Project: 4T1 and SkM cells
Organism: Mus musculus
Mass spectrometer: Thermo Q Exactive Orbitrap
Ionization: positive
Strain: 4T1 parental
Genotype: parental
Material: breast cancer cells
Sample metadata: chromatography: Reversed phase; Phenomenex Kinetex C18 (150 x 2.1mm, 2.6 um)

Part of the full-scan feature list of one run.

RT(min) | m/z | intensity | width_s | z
1.84 | 118.028 | 6.5e4 | 4 | -
1.84 | 242.175 | 6.1e4 | 3 | -
1.84 | 213.112 | 5.4e4 | 3 | -
1.84 | 144.102 | 4.6e4 | 7 | -
1.84 | 134.032 | 4.5e4 | 2 | -
1.84 | 193.504 | 4.4e4 | 2 | -
1.84 | 142.991 | 4.4e4 | 4 | -
1.84 | 115.123 | 3.8e4 | 7 | -
1.85 | 207.017 | 2.7e5 | 6 | -
1.85 | 238.141 | 1.7e5 | 1 | -
1.85 | 261.217 | 1.4e5 | 1 | -
1.85 | 260.185 | 9.9e4 | 2 | -
1.85 | 170.154 | 9.6e4 | 1 | -
1.85 | 244.227 | 8.7e4 | 3 | -
1.85 | 91.007 | 5.7e4 | 4 | -
1.85 | 138.055 | 5.0e4 | 3 | -
1.85 | 135.117 | 4.8e4 | 6 | -
1.85 | 202.509 | 4.7e4 | 4 | -
1.85 | 391.284 | 4.0e4 | 6 | -
1.85 | 141.959 | 4.0e4 | 3 | -
1.85 | 166.097 | 3.1e4 | 7 | -
1.85 | 345.238 | 4.2e5 | 2 | 1
1.85 | 112.520 | 3.5e5 | 5 | -
1.85 | 367.220 | 1.4e5 | 1 | -
1.85 | 229.142 | 9.3e4 | 3 | -
1.85 | 132.032 | 7.7e4 | 6 | -
1.85 | 294.191 | 7.4e4 | 2 | -
1.85 | 339.141 | 5.0e4 | 1 | -
1.85 | 269.136 | 4.5e4 | 2 | -
1.85 | 255.231 | 3.7e4 | 6 | -
1.85 | 97.065 | 3.5e4 | 4 | -
1.85 | 202.010 | 3.3e4 | 3 | -
1.85 | 119.026 | 3.0e4 | 3 | -
1.85 | 73.065 | 2.9e4 | 3 | -
1.86 | 389.264 | 3.7e5 | 1 | 1
1.86 | 355.063 | 2.6e5 | 2 | 1
1.86 | 434.322 | 1.6e5 | 1 | -
1.86 | 133.033 | 1.4e5 | 5 | -
1.86 | 390.296 | 1.4e5 | 2 | 1
1.86 | 411.246 | 1.2e5 | 1 | -
